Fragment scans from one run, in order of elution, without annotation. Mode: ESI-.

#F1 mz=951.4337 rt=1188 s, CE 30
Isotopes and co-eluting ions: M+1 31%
peak_mz = [100.9338, 158.9760, 283.2641, 127.0175, 101.9337, 119.9511, 599.0242, 632.8126, 138.0538, 145.1153]
int = [100, 29, 24, 24, 22, 21, 20, 19, 18, 18]

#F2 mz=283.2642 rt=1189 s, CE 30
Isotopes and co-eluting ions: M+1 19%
peak_mz = [283.2643, 283.1978, 283.3468]
int = [100, 1, 1]

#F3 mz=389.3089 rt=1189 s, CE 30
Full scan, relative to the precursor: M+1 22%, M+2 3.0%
peak_mz = [59.0138, 369.2879]
int = [100, 2]

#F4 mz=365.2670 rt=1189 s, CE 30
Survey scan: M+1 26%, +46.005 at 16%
peak_mz = [283.2638, 365.2657, 182.1993, 56.0145]
int = [100, 17, 9, 8]

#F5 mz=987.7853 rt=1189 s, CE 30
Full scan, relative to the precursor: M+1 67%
peak_mz = [150.4600, 234.5294, 165.3367]
int = [100, 89, 80]

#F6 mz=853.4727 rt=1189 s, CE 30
peak_mz = [519.1827, 281.2461, 114.4032, 186.0742, 132.6850]
int = [100, 100, 93, 85, 82]

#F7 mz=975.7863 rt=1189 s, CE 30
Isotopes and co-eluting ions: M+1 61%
peak_mz = [297.7498, 217.5066, 207.6423, 136.2928]
int = [100, 92, 88, 86]

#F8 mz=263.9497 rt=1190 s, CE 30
peak_mz = [51.1289, 177.7372, 55.0037, 189.2787, 90.5405, 54.6746, 161.9178]
int = [100, 89, 79, 77, 77, 76, 75]

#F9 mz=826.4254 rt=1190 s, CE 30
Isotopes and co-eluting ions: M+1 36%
peak_mz = [752.1317, 176.5532]
int = [100, 94]

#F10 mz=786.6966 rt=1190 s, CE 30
peak_mz = [121.0294, 122.3578, 95.4424, 165.8849, 150.5411, 83.4203]
int = [100, 24, 21, 20, 20, 19]

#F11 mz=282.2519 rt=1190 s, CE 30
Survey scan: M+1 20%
peak_mz = [282.2519, 222.4117, 171.4708, 54.3971, 55.9970, 248.3738]
int = [100, 7, 6, 6, 6, 6]

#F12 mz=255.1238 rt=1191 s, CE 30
peak_mz = [255.1230, 87.0085]
int = [100, 80]

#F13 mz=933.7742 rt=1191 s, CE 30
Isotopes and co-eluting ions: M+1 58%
peak_mz = [874.0519, 178.5038, 240.6705, 154.7431, 159.7988, 101.9898, 285.3803]
int = [100, 98, 95, 93, 89, 87, 83]

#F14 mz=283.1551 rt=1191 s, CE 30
peak_mz = [283.2642, 283.1985, 283.3464]
int = [100, 1, 1]

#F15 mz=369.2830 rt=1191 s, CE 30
peak_mz = [369.2835, 59.0139, 99.0090, 162.6056, 83.4580, 101.3444, 118.2252, 139.5733, 90.6637]
int = [100, 34, 24, 13, 10, 10, 10, 10, 9]

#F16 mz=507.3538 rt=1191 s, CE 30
peak_mz = [59.0138, 485.9820, 178.1607]
int = [100, 22, 20]

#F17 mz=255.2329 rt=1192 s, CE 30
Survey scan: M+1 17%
peak_mz = [255.2327, 255.1989, 255.1614, 255.3034, 255.2868]
int = [100, 6, 1, 1, 1]

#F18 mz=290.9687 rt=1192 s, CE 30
peak_mz = [61.9883, 59.0139, 69.8546, 78.2979, 77.1667, 124.4467, 57.0343, 91.2679, 64.6062, 77.8033]
int = [100, 13, 5, 4, 4, 4, 4, 4, 4, 4]

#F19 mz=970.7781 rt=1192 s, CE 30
peak_mz = [241.2160, 269.2488, 255.2340, 102.5245]
int = [100, 99, 94, 87]

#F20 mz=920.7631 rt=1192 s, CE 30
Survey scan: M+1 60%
peak_mz = [610.1493, 242.1052, 96.9884, 263.5556]
int = [100, 100, 97, 87]

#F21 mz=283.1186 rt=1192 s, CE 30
peak_mz = [283.2643, 282.2523, 283.1974]
int = [100, 1, 1]

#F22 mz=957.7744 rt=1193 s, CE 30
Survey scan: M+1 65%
peak_mz = [324.8835]
int = [100]

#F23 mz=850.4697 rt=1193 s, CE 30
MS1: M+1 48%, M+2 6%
peak_mz = [461.2944, 790.6226, 462.2990, 281.2496, 789.6144, 141.0173, 775.6227, 301.2179, 699.5641, 700.5635, 185.1549, 158.9760, 463.2709, 523.2494, 168.0441, 632.8247, 283.2657, 152.9960, 489.5828, 279.2354, 773.5812]
int = [100, 73, 54, 52, 46, 45, 37, 34, 33, 30, 29, 26, 22, 21, 20, 19, 18, 18, 17, 17, 16]

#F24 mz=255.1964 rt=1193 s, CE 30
peak_mz = [255.2327, 255.1990, 255.1625, 255.1229]
int = [100, 6, 1, 1]

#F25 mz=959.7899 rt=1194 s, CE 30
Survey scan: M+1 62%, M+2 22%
peak_mz = [363.8284, 200.5330, 130.7814, 112.2273]
int = [100, 94, 91, 89]

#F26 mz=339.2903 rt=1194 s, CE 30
peak_mz = [339.2877, 195.9926, 92.0197, 231.2324, 163.1228, 133.0942, 141.8700, 122.8814]
int = [100, 11, 10, 10, 9, 9, 9, 9]

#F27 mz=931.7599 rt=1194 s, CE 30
peak_mz = [281.2509, 624.3338, 267.9139, 123.1337, 478.8848]
int = [100, 71, 70, 67, 65]

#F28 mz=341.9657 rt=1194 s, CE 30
peak_mz = [112.9854, 68.9958, 59.0138, 302.3392, 264.1473]
int = [100, 21, 11, 10, 9]

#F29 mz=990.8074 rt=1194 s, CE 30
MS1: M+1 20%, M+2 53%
peak_mz = [277.2177, 200.9547, 835.2057, 303.0744, 338.2373]
int = [100, 15, 14, 12, 12]

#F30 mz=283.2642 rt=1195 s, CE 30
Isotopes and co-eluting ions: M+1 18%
peak_mz = [283.2642, 283.1977, 283.3465, 283.3296]
int = [100, 1, 1, 1]

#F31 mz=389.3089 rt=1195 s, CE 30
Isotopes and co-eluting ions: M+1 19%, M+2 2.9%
peak_mz = [59.0138]
int = [100]

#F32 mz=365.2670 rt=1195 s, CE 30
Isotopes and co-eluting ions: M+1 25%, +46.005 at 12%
peak_mz = [283.2636, 365.2691, 59.0138, 52.8240, 63.1735, 65.8161, 54.5493]
int = [100, 22, 17, 10, 10, 10, 9]

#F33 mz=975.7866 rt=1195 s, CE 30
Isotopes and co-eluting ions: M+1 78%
peak_mz = [293.0878, 274.9904, 697.1968, 869.8372, 426.9365]
int = [100, 99, 95, 94, 87]

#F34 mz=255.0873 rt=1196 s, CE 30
peak_mz = [255.2328, 255.1994, 255.1623, 255.1245]
int = [100, 5, 1, 1]

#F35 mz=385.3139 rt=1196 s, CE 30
peak_mz = [369.2846, 59.0140, 157.0504, 91.0215, 108.8716, 148.0140, 385.3133]
int = [100, 96, 54, 41, 35, 35, 34]

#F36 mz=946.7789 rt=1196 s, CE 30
peak_mz = [293.1752, 129.8934, 157.1958]
int = [100, 90, 87]

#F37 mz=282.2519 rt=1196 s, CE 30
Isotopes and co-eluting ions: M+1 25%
peak_mz = [282.2520, 201.0262, 173.8144, 155.0269]
int = [100, 8, 7, 6]

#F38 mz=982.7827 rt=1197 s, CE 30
peak_mz = [267.2325, 281.2475, 268.2371, 282.2534, 269.2480, 270.2537, 296.2686, 295.2670, 302.7521]
int = [100, 78, 46, 36, 25, 13, 10, 10, 8]

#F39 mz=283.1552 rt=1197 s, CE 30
peak_mz = [283.2643, 283.1975, 283.3467]
int = [100, 1, 1]

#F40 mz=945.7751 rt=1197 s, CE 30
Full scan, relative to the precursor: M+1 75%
peak_mz = [312.3108, 141.7285, 128.5422, 123.6813, 100.4508]
int = [100, 100, 91, 81, 81]

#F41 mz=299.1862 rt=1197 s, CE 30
peak_mz = [59.0137, 217.0026, 87.0090]
int = [100, 99, 24]

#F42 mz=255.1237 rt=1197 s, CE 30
peak_mz = [255.1245, 173.0464]
int = [100, 94]

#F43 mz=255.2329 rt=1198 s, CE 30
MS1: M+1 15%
peak_mz = [255.2328, 173.0461]
int = [100, 1]

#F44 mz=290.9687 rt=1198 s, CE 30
peak_mz = [61.9882, 59.0139, 127.0006, 73.9815]
int = [100, 14, 6, 4]

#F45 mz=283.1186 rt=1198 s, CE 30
peak_mz = [283.2642, 282.2509, 283.1990, 283.3467]
int = [100, 1, 1, 1]

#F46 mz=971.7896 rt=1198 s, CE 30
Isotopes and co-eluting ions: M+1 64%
peak_mz = [269.2472, 971.8012, 255.2349, 241.2187, 270.2526, 256.2383, 283.2669, 242.2223, 204.0978, 237.9923, 290.7906, 529.0343, 615.9777]
int = [100, 55, 52, 46, 45, 24, 21, 20, 19, 16, 16, 15, 15]

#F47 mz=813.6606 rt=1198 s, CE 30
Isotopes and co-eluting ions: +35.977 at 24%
peak_mz = [140.3158, 117.0047]
int = [100, 85]

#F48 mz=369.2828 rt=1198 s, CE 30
peak_mz = [369.2853, 59.0140, 99.0090, 103.1304]
int = [100, 20, 16, 9]

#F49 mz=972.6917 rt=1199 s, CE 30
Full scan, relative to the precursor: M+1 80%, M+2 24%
peak_mz = [255.2337, 269.2478, 898.7382, 283.2624, 293.9854]
int = [100, 94, 78, 62, 61]

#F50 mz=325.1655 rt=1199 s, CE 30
peak_mz = [325.1686, 238.0864, 248.9133]
int = [100, 64, 56]

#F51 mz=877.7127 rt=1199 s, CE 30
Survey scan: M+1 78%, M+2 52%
peak_mz = [406.9737, 464.2003, 673.4712, 133.0644, 417.4671, 416.7447]
int = [100, 88, 86, 85, 84, 78]

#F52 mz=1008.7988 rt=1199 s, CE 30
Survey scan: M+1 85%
peak_mz = [267.2330, 1008.8074, 295.2645, 279.2332, 281.2489, 283.2632, 268.2363, 296.2686, 280.2375, 406.2714, 267.1963, 282.2524, 402.8836, 758.5668, 108.0870, 283.2287, 205.1588, 267.2019]
int = [100, 58, 50, 45, 39, 14, 5, 4, 4, 3, 3, 3, 3, 3, 3, 3, 2, 2]

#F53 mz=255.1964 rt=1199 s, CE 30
peak_mz = [255.1992, 173.0455]
int = [100, 10]

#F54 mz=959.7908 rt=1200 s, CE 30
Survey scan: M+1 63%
peak_mz = [501.6801, 415.3237, 731.1656, 816.6025, 536.8751, 132.9239, 592.6877]
int = [100, 88, 87, 86, 81, 77, 74]

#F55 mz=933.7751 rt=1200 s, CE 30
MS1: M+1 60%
peak_mz = [593.6464, 126.5675, 255.6283, 328.3635]
int = [100, 97, 92, 88]

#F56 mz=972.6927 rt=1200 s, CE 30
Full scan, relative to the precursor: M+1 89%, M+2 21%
peak_mz = [132.5292, 253.3817, 257.8663, 356.6008, 107.5182]
int = [100, 96, 92, 90, 88]

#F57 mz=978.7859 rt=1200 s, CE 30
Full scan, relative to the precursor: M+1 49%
peak_mz = [279.2328, 978.7880, 265.2184, 267.2332, 251.8761, 774.8748, 161.1344, 159.9685, 187.1206]
int = [100, 28, 24, 12, 6, 6, 5, 5, 5]

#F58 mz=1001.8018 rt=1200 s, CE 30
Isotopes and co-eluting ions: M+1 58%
peak_mz = [847.6538, 168.8932, 138.7750, 496.9035, 148.3305]
int = [100, 94, 93, 90, 86]

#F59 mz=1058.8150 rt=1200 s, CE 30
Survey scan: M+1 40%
peak_mz = [301.2166, 311.2975, 257.2263, 246.2950, 266.3222, 404.2950]
int = [100, 62, 40, 37, 35, 30]

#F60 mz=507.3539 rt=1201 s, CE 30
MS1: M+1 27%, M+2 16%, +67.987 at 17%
peak_mz = [59.0139, 434.7330, 55.9983, 61.9884]
int = [100, 28, 21, 21]

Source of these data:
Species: Caenorhabditis elegans
Instrument: Thermo Orbitrap ID-X Tribrid
Study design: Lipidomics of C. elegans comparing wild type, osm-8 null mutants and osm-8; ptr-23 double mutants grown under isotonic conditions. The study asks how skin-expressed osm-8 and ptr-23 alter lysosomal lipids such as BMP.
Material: whole worms (day 1 adults)
Genotype: wild type
Medium: NGM plates with OP50, 51 mM NaCl
Method: negative mode lipidomics, C18
Time: day 1 adult
Study: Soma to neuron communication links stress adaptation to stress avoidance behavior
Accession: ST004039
